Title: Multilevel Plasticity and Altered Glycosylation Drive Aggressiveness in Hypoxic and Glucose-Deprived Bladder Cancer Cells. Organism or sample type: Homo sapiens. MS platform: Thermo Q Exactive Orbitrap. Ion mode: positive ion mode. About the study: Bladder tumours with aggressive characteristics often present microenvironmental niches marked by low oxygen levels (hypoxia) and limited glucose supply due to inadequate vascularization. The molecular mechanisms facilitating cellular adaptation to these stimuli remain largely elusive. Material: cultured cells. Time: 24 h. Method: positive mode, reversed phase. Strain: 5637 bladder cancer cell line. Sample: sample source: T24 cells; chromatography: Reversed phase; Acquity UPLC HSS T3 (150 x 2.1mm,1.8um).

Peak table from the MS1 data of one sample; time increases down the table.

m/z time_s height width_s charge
412.7773 484 1.1e5 122 -
111.5412 484 1.0e5 147 -
159.1169 484 6.7e4 39 -
385.7538 486 2.5e5 97 2
135.9790 486 1.9e5 23 -
259.6313 486 1.3e5 7 -
271.2265 486 7.7e4 15 -
253.2162 486 6.9e4 8 -
249.1849 487 2.7e5 8 -
149.0295 487 5.6e4 42 -
232.9281 487 4.9e4 11 -
438.2977 488 3.3e5 8 -
235.1692 488 1.9e5 9 -
116.0531 488 6.9e4 37 -
114.0957 488 5.6e4 18 -
102.0378 488 5.2e4 18 -
280.6547 490 3.3e5 8 2
370.3678 490 7.0e4 5 -
327.2316 492 1.3e5 5 -
482.3609 492 9.1e4 8 -
282.9047 492 6.5e4 55 -
129.0531 492 5.4e4 37 -
167.1431 492 5.4e4 27 -
267.1566 494 2.9e5 7 -
171.1018 494 2.2e5 7 -
115.0393 494 1.9e5 7 -
107.0707 494 1.7e5 9 -
127.0755 494 1.2e5 19 -
241.2161 494 1.0e5 35 -
313.2347 495 1.7e5 8 -
335.2788 495 1.6e5 8 -
442.3888 495 1.6e5 9 -
264.2532 495 1.5e5 7 -
303.2316 495 1.1e5 12 -
121.0512 495 7.5e4 66 -
114.0956 496 5.5e4 13 -
180.1383 496 4.0e4 12 -
480.3446 498 2.2e5 13 1
190.9573 498 6.3e4 95 -
178.1590 498 5.6e4 32 -
152.9471 498 5.1e4 29 -
199.9988 499 7.5e4 117 -
199.1307 499 4.6e4 11 -
206.1904 500 1.5e5 7 -
84.0120 500 4.9e4 12 -
103.9560 500 4.6e4 8 -
326.1934 500 4.5e4 11 -
174.1357 502 4.7e4 9 -
492.4562 502 4.3e4 17 -
169.0458 503 2.3e5 130 -
157.0834 503 1.5e5 126 -
365.1357 504 3.4e5 11 1
349.1619 504 9.8e4 9 -
381.1098 504 5.4e4 7 -
708.5423 504 4.6e4 16 -
328.9361 504 4.4e4 11 -
136.0049 506 9.6e4 12 -
105.0339 506 9.1e4 20 -
186.1853 506 5.3e4 15 -
219.6069 507 2.3e5 5 -
343.1538 507 2.3e5 11 -
199.0936 507 1.9e5 5 -
312.2530 507 1.8e5 7 -
317.2086 507 1.7e5 7 -
398.7617 507 1.3e5 112 -
225.0292 507 1.2e5 193 -
356.2794 507 1.2e5 7 -
136.0383 507 9.7e4 20 -
464.3134 507 5.3e4 5 -
102.1558 507 4.3e4 19 -
421.2322 508 2.8e5 7 -
277.1798 508 1.7e5 5 -
329.2473 508 1.2e5 5 -
405.2587 508 1.0e5 5 -
360.1802 508 1.0e5 11 -
783.5702 508 4.8e4 9 -
514.4828 511 1.1e5 100 -
684.2013 511 8.7e4 56 1
157.1047 511 6.1e4 32 -
79.0183 511 5.2e4 13 -
206.0996 511 4.4e4 16 -
261.2422 512 6.9e4 9 -
194.0799 512 4.7e4 11 -
127.0755 514 1.1e5 55 -
190.1223 514 5.1e4 32 -
747.6070 514 4.7e4 8 -
372.7462 514 4.4e4 13 -
239.0702 515 2.6e5 7 -
397.0955 515 2.4e5 7 -
302.0697 515 2.0e5 7 -
165.1274 515 6.9e4 9 -
145.9855 515 6.7e4 80 -
498.4599 515 4.5e4 13 -
675.5420 515 4.4e4 37 -
412.2479 516 2.6e5 8 -
132.0809 516 2.2e5 11 -
259.1903 516 2.1e5 7 -
136.0161 516 1.6e5 28 -
506.3607 516 5.5e4 8 -
176.1350 516 5.0e4 32 -
369.2246 518 1.4e5 5 -
114.0980 518 1.4e5 15 -
114.0847 518 1.3e5 13 -
174.1409 518 1.1e5 13 -
174.1144 518 1.1e5 13 -
102.1342 518 8.9e4 13 -
102.1224 518 8.8e4 14 -
102.0402 518 8.7e4 15 -
102.0286 518 8.0e4 12 -
114.0592 518 6.8e4 71 -
125.9784 518 6.1e4 11 -
148.1121 518 5.9e4 73 -
175.0814 518 5.8e4 50 -
150.0472 518 5.4e4 15 -
163.0508 518 4.7e4 5 -
177.1023 518 4.6e4 25 -
79.0260 518 4.2e4 8 -
456.4044 519 1.5e5 8 -
114.0992 519 1.2e5 12 -
84.0858 519 7.0e4 15 -
125.9946 519 6.1e4 11 -
167.0256 519 4.8e4 11 -
138.0912 520 7.5e4 75 -
114.0872 520 6.8e4 11 -
130.1677 520 5.6e4 8 -
597.5053 520 4.3e4 9 -
136.0318 522 3.3e5 8 -
228.2321 522 9.9e4 7 -
149.1173 522 8.5e4 260 -
207.1590 522 5.2e4 8 -
149.0703 523 3.5e5 13 -
84.0771 523 7.9e4 14 -
240.1804 524 8.4e4 324 -
172.1526 524 8.0e4 83 -
246.0071 526 3.1e5 9 -
378.0865 526 3.0e5 9 -
205.0688 526 2.9e5 6 -
347.1337 526 2.8e5 9 1
378.2636 526 2.0e5 14 -
625.2841 526 1.8e5 5 -
431.0983 526 1.5e5 9 -
205.0954 526 1.5e5 4 -
419.1130 526 1.3e5 8 -
163.0161 526 1.1e5 6 -
493.0686 526 1.1e5 8 -
186.2217 526 8.8e4 257 -
230.0298 526 8.4e4 5 -
134.0601 527 3.1e5 8 -
444.6957 527 3.0e5 5 -
305.6197 527 2.7e5 6 -
658.2519 527 2.5e5 5 -
147.5401 527 2.5e5 8 -
155.5286 527 2.4e5 8 -
192.0943 527 2.0e5 9 -
310.6564 527 1.7e5 5 -
287.0336 527 1.6e5 8 -
271.0560 527 1.1e5 6 -
307.1377 527 1.0e5 6 -
352.2475 527 9.7e4 22 -
209.0806 527 9.7e4 5 -
678.5048 527 7.9e4 123 -
191.0702 527 7.7e4 6 -
724.5249 527 6.4e4 117 -
209.0884 528 3.5e5 9 2
342.1671 528 2.3e5 9 -
207.5709 528 1.8e5 8 -
421.1279 528 1.6e5 10 -
172.0517 528 1.4e5 9 -
388.1600 528 1.3e5 9 -
284.1659 528 1.2e5 16 -
279.0295 529 3.3e5 8 -
273.1846 529 2.9e5 7 -
524.8294 529 1.0e5 9 -
161.1073 529 7.5e4 152 -
128.1435 529 7.1e4 56 -
562.3175 529 5.5e4 5 -
321.1848 529 5.0e4 6 -
255.2317 531 7.1e4 53 -
115.9644 531 6.9e4 21 -
718.5366 531 4.9e4 13 -
398.7616 532 7.1e4 27 -
136.0044 532 6.8e4 36 -
147.0805 532 5.6e4 56 -
103.9559 532 4.6e4 25 -
149.0415 533 9.3e4 15 -
142.9764 533 7.9e4 29 -
370.3549 533 7.4e4 12 -
138.0281 533 6.3e4 50 -
296.9705 533 6.2e4 13 -
126.9898 533 6.0e4 19 -
149.0183 535 1.7e5 13 -
249.1847 535 5.5e4 61 -
239.9664 535 4.6e4 5 -
156.9840 536 7.5e4 19 -
105.0703 536 6.1e4 69 -
498.4597 536 5.8e4 23 -
227.2005 536 5.6e4 15 -
140.0018 536 5.5e4 13 -
129.9793 536 4.8e4 11 -
237.1847 536 4.7e4 65 -
